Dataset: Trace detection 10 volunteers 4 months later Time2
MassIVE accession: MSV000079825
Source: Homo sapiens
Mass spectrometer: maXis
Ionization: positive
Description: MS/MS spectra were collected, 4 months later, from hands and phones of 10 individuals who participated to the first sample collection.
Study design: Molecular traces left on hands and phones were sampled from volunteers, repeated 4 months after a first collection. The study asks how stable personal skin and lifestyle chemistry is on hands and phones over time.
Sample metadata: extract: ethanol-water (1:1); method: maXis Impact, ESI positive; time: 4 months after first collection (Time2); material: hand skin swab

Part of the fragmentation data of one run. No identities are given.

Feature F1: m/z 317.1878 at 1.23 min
- 91.053 [17]
- 93.020 [7]
- 107.060 [16]
- 136.070 [19]
- 149.056 [23]
- 149.073 [14]
- 155.949 [21]
- 157.083 [100]
- 165.089 [21]
- 180.097 [17]
- 183.036 [14]
- 183.100 [41]
- 183.122 [24]
- 185.012 [13]
- 188.065 [17]
- 203.021 [17]
- 205.074 [7]
- 212.966 [17]
- 217.049 [15]
- 225.061 [14]
- 225.115 [17]
- 241.087 [16]
- 251.087 [15]
- 254.901 [23]
- 257.146 [13]
- 258.085 [27]
- 271.046 [16]
- 275.045 [14]
- 280.168 [22]
- 292.933 [7]
- 299.155 [23]
- 301.023 [24]

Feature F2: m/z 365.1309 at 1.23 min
- 89.063 [54]
- 150.024 [41]
- 154.093 [43]
- 183.098 [100]
- 185.088 [52]
- 197.107 [30]
- 204.106 [49]
- 205.097 [26]
- 208.000 [38]
- 211.022 [48]
- 218.073 [43]
- 226.105 [34]
- 230.112 [43]
- 231.045 [36]
- 232.045 [32]
- 233.066 [38]
- 234.077 [46]
- 246.978 [28]
- 263.058 [31]
- 277.042 [30]
- 279.203 [48]
- 281.189 [38]
- 294.119 [33]
- 297.182 [30]
- 315.001 [40]
- 319.039 [43]
- 323.114 [38]
- 336.975 [48]
- 337.385 [13]
- 344.045 [29]
- 347.049 [34]
- 356.688 [59]
- 363.177 [31]

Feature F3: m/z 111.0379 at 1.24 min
- 79.015 [60]
- 84.022 [32]
- 87.005 [30]
- 88.023 [100]
- 88.997 [37]
- 90.010 [44]
- 91.002 [6]
- 91.024 [38]
- 96.007 [34]
- 97.030 [40]
- 98.006 [38]
- 98.872 [7]
- 99.015 [44]
- 100.014 [39]
- 100.033 [39]
- 100.109 [15]
- 101.005 [25]
- 107.998 [28]
- 111.038 [59]

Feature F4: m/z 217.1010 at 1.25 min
- 97.985 [30]
- 99.044 [33]
- 106.040 [25]
- 107.084 [14]
- 114.084 [38]
- 128.968 [24]
- 130.044 [31]
- 140.116 [23]
- 141.053 [41]
- 152.096 [39]
- 153.124 [27]
- 155.006 [24]
- 156.069 [23]
- 158.074 [22]
- 170.126 [52]
- 171.020 [22]
- 174.992 [24]
- 180.008 [33]
- 181.089 [36]
- 188.089 [4]
- 191.119 [37]
- 193.005 [37]
- 193.067 [38]
- 199.095 [19]
- 199.134 [21]
- 202.131 [29]
- 211.013 [25]
- 217.104 [100]

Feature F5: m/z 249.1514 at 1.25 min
- 107.082 [23]
- 114.088 [10]
- 127.038 [25]
- 136.072 [100]
- 143.014 [32]
- 165.127 [27]
- 166.196 [23]
- 168.012 [29]
- 176.001 [11]
- 176.086 [39]
- 181.059 [26]
- 203.015 [19]
- 208.054 [31]
- 222.032 [28]
- 225.049 [42]
- 227.276 [9]
- 231.163 [30]
- 234.153 [20]
- 235.019 [41]
- 249.150 [35]

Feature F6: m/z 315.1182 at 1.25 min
- 105.035 [45]
- 113.022 [35]
- 115.032 [41]
- 133.025 [51]
- 137.924 [39]
- 142.040 [39]
- 146.973 [18]
- 157.084 [100]
- 169.043 [45]
- 171.044 [34]
- 171.062 [31]
- 188.064 [28]
- 194.045 [49]
- 197.249 [5]
- 208.068 [51]
- 209.072 [41]
- 221.069 [33]
- 221.128 [46]
- 227.090 [36]
- 241.016 [30]
- 255.107 [39]
- 265.959 [37]
- 269.038 [25]
- 269.100 [50]
- 269.165 [47]
- 270.021 [20]
- 273.950 [36]
- 277.079 [58]
- 292.929 [46]
- 293.164 [35]
- 313.146 [33]
- 315.121 [54]

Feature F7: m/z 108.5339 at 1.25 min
- 80.020 [100]
- 87.001 [96]
- 96.004 [79]

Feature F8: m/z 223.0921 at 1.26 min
- 95.058 [13]
- 97.965 [15]
- 120.081 [15]
- 137.019 [10]
- 137.100 [14]
- 142.864 [11]
- 155.105 [13]
- 155.969 [12]
- 157.077 [15]
- 159.031 [14]
- 159.965 [16]
- 165.051 [11]
- 166.089 [37]
- 169.012 [19]
- 170.082 [19]
- 178.008 [14]
- 179.062 [9]
- 181.070 [18]
- 182.979 [13]
- 183.097 [10]
- 183.990 [13]
- 191.128 [16]
- 197.151 [9]
- 198.136 [19]
- 198.966 [13]
- 200.153 [17]
- 200.976 [16]
- 204.043 [16]
- 205.079 [11]
- 205.125 [14]
- 207.131 [11]
- 210.151 [19]
- 211.244 [13]
- 212.145 [19]
- 213.111 [19]
- 223.093 [100]

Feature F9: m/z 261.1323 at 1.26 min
- 84.043 [31]
- 114.088 [37]
- 123.081 [32]
- 132.103 [100]
- 157.165 [30]
- 168.002 [23]
- 173.049 [12]
- 175.036 [23]
- 179.072 [28]
- 180.080 [34]
- 183.108 [36]
- 184.106 [24]
- 186.012 [24]
- 189.037 [18]
- 195.971 [31]
- 196.844 [28]
- 199.070 [20]
- 203.072 [28]
- 207.062 [23]
- 216.960 [37]
- 217.142 [35]
- 219.057 [61]
- 225.922 [16]
- 229.116 [26]
- 231.036 [38]
- 233.046 [24]
- 236.192 [3]
- 243.034 [24]
- 245.164 [7]
- 258.146 [34]
- 261.134 [87]

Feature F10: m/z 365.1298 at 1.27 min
- 131.003 [40]
- 132.083 [53]
- 135.050 [48]
- 142.064 [46]
- 143.977 [43]
- 145.054 [60]
- 183.093 [40]
- 188.067 [100]
- 205.095 [46]
- 207.050 [43]
- 207.119 [71]
- 209.074 [59]
- 213.108 [67]
- 229.071 [47]
- 231.097 [31]
- 251.086 [50]
- 251.143 [67]
- 253.115 [50]
- 256.071 [24]
- 261.054 [31]
- 268.121 [57]
- 277.059 [50]
- 283.027 [43]
- 299.020 [49]
- 303.154 [61]
- 309.039 [39]
- 309.228 [47]
- 310.173 [62]
- 331.133 [52]
- 331.189 [61]
- 336.044 [54]
- 337.926 [40]
- 347.175 [45]
- 349.135 [51]
- 363.068 [44]
- 363.247 [88]

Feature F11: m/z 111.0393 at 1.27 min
- 83.041 [27]
- 87.003 [48]
- 88.022 [100]
- 90.023 [39]
- 91.008 [36]
- 96.009 [54]
- 98.052 [21]
- 99.012 [73]
- 100.005 [42]
- 101.011 [49]
- 109.021 [47]
- 109.037 [57]

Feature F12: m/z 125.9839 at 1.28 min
- 84.958 [100]
- 84.973 [18]
- 97.030 [24]
- 97.993 [22]
- 100.989 [18]
- 102.970 [17]
- 105.128 [5]
- 106.024 [21]
- 109.062 [18]
- 110.973 [34]
- 115.026 [45]
- 115.043 [24]
- 116.974 [16]
- 124.035 [20]
- 124.050 [14]

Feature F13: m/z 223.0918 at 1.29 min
- 97.983 [31]
- 109.099 [32]
- 120.077 [21]
- 130.137 [31]
- 130.999 [18]
- 134.053 [31]
- 141.952 [33]
- 143.095 [22]
- 145.023 [43]
- 145.104 [25]
- 150.027 [20]
- 159.969 [66]
- 160.052 [33]
- 163.981 [22]
- 166.082 [100]
- 171.065 [53]
- 176.794 [11]
- 177.001 [65]
- 178.120 [39]
- 179.016 [18]
- 180.979 [18]
- 181.062 [41]
- 182.990 [31]
- 183.097 [32]
- 184.012 [24]
- 186.972 [22]
- 196.032 [41]
- 197.067 [22]
- 198.133 [32]
- 200.136 [30]
- 201.137 [33]
- 203.015 [17]
- 204.091 [25]
- 207.205 [27]
- 215.059 [31]
- 223.095 [88]

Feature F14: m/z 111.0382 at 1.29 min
- 79.015 [54]
- 83.046 [46]
- 87.003 [36]
- 88.020 [58]
- 89.001 [47]
- 91.025 [46]
- 98.868 [26]
- 99.008 [13]
- 100.009 [100]
- 100.027 [18]
- 109.035 [51]
- 111.037 [16]

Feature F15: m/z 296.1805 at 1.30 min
- 107.080 [23]
- 109.068 [16]
- 118.922 [12]
- 133.082 [15]
- 146.053 [23]
- 167.090 [15]
- 175.113 [9]
- 181.083 [39]
- 182.067 [9]
- 183.097 [100]
- 184.060 [15]
- 184.111 [17]
- 185.104 [15]
- 186.917 [5]
- 193.081 [22]
- 195.036 [21]
- 197.023 [16]
- 209.120 [16]
- 235.135 [7]
- 239.233 [38]
- 249.088 [17]
- 250.938 [17]
- 251.111 [13]
- 251.162 [7]
- 257.242 [16]
- 267.050 [15]
- 268.950 [20]
- 277.026 [19]
- 277.128 [17]

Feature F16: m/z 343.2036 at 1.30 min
- 135.046 [21]
- 143.105 [23]
- 150.127 [21]
- 157.027 [24]
- 157.084 [29]
- 159.089 [27]
- 163.071 [54]
- 167.000 [20]
- 183.060 [17]
- 183.098 [100]
- 184.100 [22]
- 185.887 [23]
- 197.045 [22]
- 199.098 [26]
- 203.035 [29]
- 214.995 [21]
- 221.028 [21]
- 228.066 [27]
- 238.111 [14]
- 239.036 [29]
- 239.058 [20]
- 253.017 [23]
- 254.190 [20]
- 263.042 [30]
- 283.000 [20]
- 288.068 [15]
- 290.981 [20]
- 291.116 [20]
- 296.205 [22]
- 305.066 [21]
- 308.070 [17]
- 309.032 [21]
- 320.076 [22]
- 325.091 [23]
- 327.201 [28]
- 341.267 [24]

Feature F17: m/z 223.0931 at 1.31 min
- 93.053 [14]
- 113.132 [9]
- 114.951 [5]
- 120.075 [11]
- 135.993 [15]
- 138.048 [8]
- 146.060 [11]
- 148.042 [14]
- 155.977 [11]
- 159.969 [25]
- 165.081 [12]
- 166.089 [27]
- 167.000 [10]
- 167.067 [8]
- 169.089 [11]
- 171.039 [10]
- 173.085 [9]
- 177.104 [10]
- 178.101 [11]
- 179.027 [8]
- 181.056 [14]
- 181.955 [13]
- 182.073 [8]
- 182.129 [5]
- 182.984 [10]
- 183.103 [24]
- 185.023 [10]
- 187.034 [8]
- 190.051 [13]
- 195.016 [11]
- 198.949 [8]
- 199.020 [14]
- 201.029 [12]
- 207.133 [10]
- 218.094 [16]
- 223.097 [100]

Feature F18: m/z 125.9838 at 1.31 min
- 79.016 [12]
- 84.959 [100]
- 86.986 [13]
- 99.042 [44]
- 101.031 [63]
- 106.045 [65]
- 107.086 [38]
- 115.963 [40]
- 116.033 [58]

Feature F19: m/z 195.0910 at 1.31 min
- 95.089 [17]
- 110.004 [23]
- 129.034 [25]
- 131.978 [7]
- 134.065 [15]
- 135.113 [8]
- 135.933 [21]
- 136.072 [17]
- 136.114 [23]
- 136.928 [21]
- 138.064 [27]
- 142.062 [8]
- 149.036 [27]
- 150.046 [6]
- 151.140 [12]
- 153.055 [19]
- 153.092 [17]
- 154.081 [7]
- 154.964 [11]
- 155.041 [25]
- 155.100 [6]
- 156.990 [13]
- 159.004 [19]
- 171.010 [9]
- 175.068 [25]
- 177.004 [16]
- 195.090 [100]

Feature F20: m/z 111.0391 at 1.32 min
- 78.995 [40]
- 79.019 [57]
- 87.007 [41]
- 88.018 [46]
- 92.947 [29]
- 98.086 [36]
- 99.010 [100]
- 100.010 [84]
- 109.014 [49]
- 111.039 [34]

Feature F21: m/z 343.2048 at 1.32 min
- 126.042 [17]
- 141.060 [22]
- 157.077 [16]
- 158.089 [12]
- 163.075 [14]
- 164.083 [15]
- 167.005 [19]
- 169.043 [16]
- 173.088 [18]
- 181.040 [14]
- 181.076 [13]
- 183.098 [100]
- 183.124 [12]
- 184.098 [6]
- 185.006 [17]
- 191.054 [13]
- 197.134 [17]
- 199.093 [15]
- 219.852 [5]
- 247.172 [12]
- 258.114 [12]
- 272.148 [16]
- 278.014 [12]
- 288.038 [15]
- 293.972 [14]
- 301.925 [7]
- 307.079 [6]
- 317.213 [12]
- 328.148 [14]
- 340.987 [8]
- 341.256 [19]

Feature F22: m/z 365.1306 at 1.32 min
- 100.999 [46]
- 114.086 [23]
- 147.111 [35]
- 157.080 [47]
- 167.067 [39]
- 169.064 [45]
- 183.095 [38]
- 184.104 [61]
- 185.090 [35]
- 188.072 [100]
- 195.101 [55]
- 195.125 [46]
- 203.086 [46]
- 205.089 [61]
- 207.062 [54]
- 216.097 [18]
- 221.034 [40]
- 223.083 [50]
- 239.233 [27]
- 243.090 [39]
- 251.156 [46]
- 253.109 [36]
- 277.055 [32]
- 294.075 [41]
- 296.870 [36]
- 301.037 [44]
- 303.164 [44]
- 319.130 [43]
- 323.973 [35]
- 324.148 [43]
- 336.201 [31]
- 338.867 [45]
- 346.089 [32]
- 346.949 [25]
- 363.215 [30]
- 365.133 [68]

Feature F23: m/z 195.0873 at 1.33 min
- 95.085 [14]
- 113.079 [21]
- 120.960 [14]
- 123.970 [15]
- 128.021 [14]
- 135.050 [13]
- 136.075 [22]
- 137.089 [11]
- 141.058 [17]
- 143.050 [14]
- 143.112 [13]
- 148.976 [24]
- 150.986 [11]
- 153.025 [4]
- 153.953 [18]
- 153.972 [12]
- 154.081 [17]
- 155.068 [5]
- 172.089 [4]
- 172.975 [19]
- 173.020 [19]
- 173.038 [20]
- 176.998 [12]
- 181.065 [13]
- 187.029 [19]
- 191.049 [15]
- 195.090 [100]

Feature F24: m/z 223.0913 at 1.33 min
- 97.987 [23]
- 113.058 [22]
- 120.076 [33]
- 123.046 [33]
- 139.958 [16]
- 142.957 [29]
- 150.000 [11]
- 150.967 [18]
- 159.959 [35]
- 166.081 [33]
- 166.959 [20]
- 167.049 [37]
- 176.075 [32]
- 181.124 [27]
- 182.987 [21]
- 183.101 [26]
- 189.010 [20]
- 191.079 [31]
- 197.037 [24]
- 198.994 [26]
- 206.079 [37]
- 206.115 [22]
- 207.102 [27]
- 214.059 [41]
- 223.092 [100]

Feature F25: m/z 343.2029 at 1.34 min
- 85.068 [15]
- 105.032 [35]
- 117.026 [12]
- 137.058 [23]
- 143.102 [22]
- 157.084 [25]
- 158.082 [16]
- 159.036 [20]
- 163.075 [35]
- 164.946 [17]
- 183.100 [100]
- 184.097 [22]
- 185.012 [14]
- 199.055 [21]
- 203.022 [12]
- 205.034 [12]
- 207.065 [16]
- 212.043 [9]
- 213.248 [22]
- 219.044 [15]
- 222.029 [15]
- 245.105 [19]
- 247.085 [19]
- 247.135 [20]
- 255.101 [15]
- 260.052 [27]
- 275.967 [10]
- 303.126 [14]
- 305.087 [18]
- 316.129 [21]
- 316.193 [16]
- 318.135 [13]
- 319.016 [20]
- 326.996 [18]
- 332.213 [25]
- 341.262 [15]

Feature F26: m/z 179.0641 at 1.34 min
- 108.054 [38]
- 119.050 [58]
- 121.030 [51]
- 123.033 [54]
- 129.020 [61]
- 132.003 [49]
- 138.064 [51]
- 141.938 [54]
- 141.957 [41]
- 143.107 [44]
- 143.961 [39]
- 146.043 [48]
- 147.024 [66]
- 147.048 [75]
- 150.007 [100]
- 155.967 [63]
- 158.054 [63]
- 159.964 [32]
- 160.057 [80]
- 163.070 [51]
- 177.054 [67]
- 179.063 [51]

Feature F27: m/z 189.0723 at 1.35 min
- 101.059 [36]
- 109.106 [41]
- 110.006 [26]
- 114.052 [41]
- 118.072 [18]
- 119.071 [39]
- 125.990 [50]
- 127.054 [41]
- 137.026 [9]
- 139.004 [31]
- 144.000 [45]
- 144.044 [37]
- 144.079 [95]
- 146.060 [100]
- 147.053 [35]
- 147.957 [39]
- 148.925 [34]
- 150.139 [28]
- 151.065 [41]
- 153.094 [42]
- 154.041 [30]
- 155.105 [42]
- 156.955 [33]
- 162.009 [34]
- 164.969 [18]
- 165.012 [30]
- 166.024 [12]
- 167.064 [39]
- 169.012 [38]
- 171.070 [39]
- 171.985 [24]
- 173.088 [35]
- 175.129 [49]
- 179.080 [46]
- 189.072 [80]

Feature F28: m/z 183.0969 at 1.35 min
- 96.078 [2]
- 97.966 [11]
- 99.967 [5]
- 108.058 [3]
- 110.062 [2]
- 111.848 [2]
- 113.055 [3]
- 113.967 [3]
- 117.975 [2]
- 121.034 [3]
- 125.057 [6]
- 125.074 [3]
- 125.982 [3]
- 137.056 [3]
- 138.062 [3]
- 139.072 [2]
- 139.977 [2]
- 141.017 [3]
- 141.959 [12]
- 143.957 [4]
- 144.006 [2]
- 149.097 [3]
- 150.994 [3]
- 156.039 [3]
- 159.968 [8]
- 160.985 [3]
- 161.978 [4]
- 164.058 [2]
- 165.025 [2]
- 165.087 [4]
- 166.091 [3]
- 169.053 [3]
- 171.057 [2]
- 172.092 [3]
- 177.969 [3]
- 183.099 [100]

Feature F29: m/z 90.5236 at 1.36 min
- 79.016 [100]
- 88.023 [49]

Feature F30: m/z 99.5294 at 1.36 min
- 79.012 [38]
- 79.058 [15]
- 84.955 [36]
- 88.020 [100]
- 97.038 [57]
- 98.007 [55]
